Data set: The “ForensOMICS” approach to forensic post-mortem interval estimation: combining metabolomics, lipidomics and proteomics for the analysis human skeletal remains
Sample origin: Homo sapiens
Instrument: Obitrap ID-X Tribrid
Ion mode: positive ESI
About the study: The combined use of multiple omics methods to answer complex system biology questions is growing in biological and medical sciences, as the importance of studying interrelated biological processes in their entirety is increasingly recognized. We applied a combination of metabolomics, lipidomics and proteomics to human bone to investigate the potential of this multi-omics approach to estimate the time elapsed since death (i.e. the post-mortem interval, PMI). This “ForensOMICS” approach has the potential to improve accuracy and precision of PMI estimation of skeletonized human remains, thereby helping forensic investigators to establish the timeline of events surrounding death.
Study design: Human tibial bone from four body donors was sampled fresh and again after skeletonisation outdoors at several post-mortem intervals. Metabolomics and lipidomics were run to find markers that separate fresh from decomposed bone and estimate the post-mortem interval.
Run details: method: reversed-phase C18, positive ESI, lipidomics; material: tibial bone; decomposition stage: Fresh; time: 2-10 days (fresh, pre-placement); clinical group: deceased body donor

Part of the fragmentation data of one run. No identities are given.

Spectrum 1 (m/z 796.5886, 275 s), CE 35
strong (>30%): 156.8191 196.8409 227.2003 229.0167 246.1268 389.2258 514.9231
medium (5-30%): 89.0596 100.9800

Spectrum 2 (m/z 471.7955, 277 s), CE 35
strong (>30%): 71.8957 87.0439 102.0606 103.0388 270.1696 289.6812 297.2874 414.7946

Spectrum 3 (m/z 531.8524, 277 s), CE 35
strong (>30%): 71.9818 89.0595 121.0645 133.0857 138.8652 161.8800 193.1415 194.8338 233.1899 403.2336 404.1350 515.3580

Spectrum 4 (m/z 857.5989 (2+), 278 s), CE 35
strong (>30%): 441.2975
medium (5-30%): 173.4550 173.4646

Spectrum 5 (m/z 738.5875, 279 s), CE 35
strong (>30%): 94.9645 97.0476 102.0330 127.0720 300.3020 396.3500 528.8387

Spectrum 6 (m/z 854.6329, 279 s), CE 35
strong (>30%): 93.0696 108.9023 115.9616 149.0233 150.8559 176.1003 241.2003 243.9421 378.0515 466.5578 656.4997

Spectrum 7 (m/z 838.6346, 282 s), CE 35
strong (>30%): 109.1011 136.8631 152.8705 188.0051 227.1275 238.7612 274.0483 277.2169 293.2110 455.9883 498.8001 509.3828 547.3585
medium (5-30%): 94.0684

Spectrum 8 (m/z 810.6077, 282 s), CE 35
strong (>30%): 125.0960 184.0730 227.1273 253.2700 293.2111 484.2492 537.3413 775.5737
medium (5-30%): 93.8777 127.9931 144.9107 178.9963 185.9344

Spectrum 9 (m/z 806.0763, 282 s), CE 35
strong (>30%): 89.0595 133.0854 158.0015 184.0730 185.1030 201.1641 272.2344 278.0595 330.3887 378.1906 397.6975 398.9844 567.8896 789.0178

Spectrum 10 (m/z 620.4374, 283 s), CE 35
strong (>30%): 620.4409
medium (5-30%): 87.0436 89.0595 124.0852 133.0855 177.1112 227.2005 233.1896 277.2155 321.2425 397.3907 468.4905 491.2861 603.4102

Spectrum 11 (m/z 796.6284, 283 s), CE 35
strong (>30%): 132.8652 222.9442 227.2000 258.2445 272.7965 277.2155 368.4281 505.3535 539.6113 568.2371
medium (5-30%): 89.0728 96.9249 110.8699 164.1353

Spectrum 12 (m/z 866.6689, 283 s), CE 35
strong (>30%): 101.0597 133.0859 141.9814 452.4051 467.3759 659.7864 668.6202 866.6650

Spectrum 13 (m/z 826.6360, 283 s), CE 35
strong (>30%): 156.0887 184.0730 219.8250 325.9507 416.9223 453.4176 467.3706 614.8538 693.7374 699.9248 702.9384
medium (5-30%): 95.9752

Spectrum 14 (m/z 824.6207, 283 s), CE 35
strong (>30%): 114.0522 118.1450 130.1188 133.9345 138.8352 155.8621 231.2602 293.2110 304.2450 308.3692 392.7070 693.6367 742.4150

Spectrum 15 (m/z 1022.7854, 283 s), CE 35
strong (>30%): 109.1008 118.1284 161.1328 170.0619 196.2491 286.2831 555.1138 640.3138 736.9717 864.5494 968.4420 1022.7723

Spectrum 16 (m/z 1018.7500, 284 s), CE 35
strong (>30%): 104.0191 129.9969 432.7394 507.3122 534.1830 607.5165 643.4739 689.8395 742.0687 861.2128 877.3381 905.7852 997.8240

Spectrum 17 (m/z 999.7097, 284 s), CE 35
strong (>30%): 999.7064
medium (5-30%): 111.0811 361.2993 431.4522 609.3784 657.3912 893.6219 911.6170 952.2883
weak (<5%): 174.0460

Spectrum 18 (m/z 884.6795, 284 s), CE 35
strong (>30%): 95.0799 96.8586 134.8508 169.8675 227.2000 271.0722 332.0139 439.7271 490.0022 552.7751 562.8880 609.3083 623.5682 775.6592

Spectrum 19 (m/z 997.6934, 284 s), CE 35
strong (>30%): 997.6948
medium (5-30%): 133.0857 319.0357 363.8701 369.9791 773.0389 909.6036 937.6237 938.2427 951.6572 979.6839
weak (<5%): 174.8239 175.9357 188.0173

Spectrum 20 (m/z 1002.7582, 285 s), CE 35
strong (>30%): 109.1012 145.1013 185.1549 259.2049 277.2158 303.1058 341.0710 351.2521 361.8640 386.6640 424.3492 426.9970 611.4670 734.5358

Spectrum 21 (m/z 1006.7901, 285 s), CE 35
strong (>30%): 100.0834 155.0302 226.2802 298.2997 315.2826 345.2618 391.8491 712.2986 755.5917 764.4583 875.7132

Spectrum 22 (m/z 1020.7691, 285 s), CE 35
strong (>30%): 109.1012 109.8957 132.1207 155.1058 209.8181 370.0075 505.5429 543.4089 979.5972

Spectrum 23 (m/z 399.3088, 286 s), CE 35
strong (>30%): 399.3080
weak (<5%): 129.0539 141.9753 162.9451 213.9027 296.2933 300.8333 318.8457 347.7373

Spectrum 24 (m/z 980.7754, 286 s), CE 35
strong (>30%): 105.0696 109.1008 130.9714 223.0593 238.0179 277.2149 354.3600 420.3027 506.7025 515.6518 545.3851 639.7844 666.2371 962.6734

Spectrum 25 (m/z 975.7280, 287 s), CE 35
strong (>30%): 189.9221 224.0030 225.0751 277.2164 278.2183 286.7535 380.8230 401.1816 519.0160 602.5084 735.0903 801.5831 854.3485 890.6853

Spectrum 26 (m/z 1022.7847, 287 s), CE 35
strong (>30%): 105.0694 106.9363 109.1010 116.0398 119.0849 194.1625 226.0248 275.1992 367.9810 593.3038 719.5946 934.6730

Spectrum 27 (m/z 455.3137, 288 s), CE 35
strong (>30%): 455.3132
medium (5-30%): 112.0071 187.1022 240.1933 254.2335 280.8633 317.6904 440.0315 450.0556

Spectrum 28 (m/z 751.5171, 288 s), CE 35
strong (>30%): 751.5181
weak (<5%): 104.9052 105.9940 229.7996 236.9990 249.1066 337.3183 391.2827 677.1601

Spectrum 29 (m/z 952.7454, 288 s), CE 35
strong (>30%): 95.0852 97.1010 150.0446 152.1668 171.9438 172.8263 188.1324 546.1389 786.6000

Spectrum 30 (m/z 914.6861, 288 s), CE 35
strong (>30%): 109.1010 122.0403 144.1637 147.1168 170.9572 175.7923 224.2128 227.1279 259.7241 478.7141 499.3579 507.8640 509.3837 668.4542
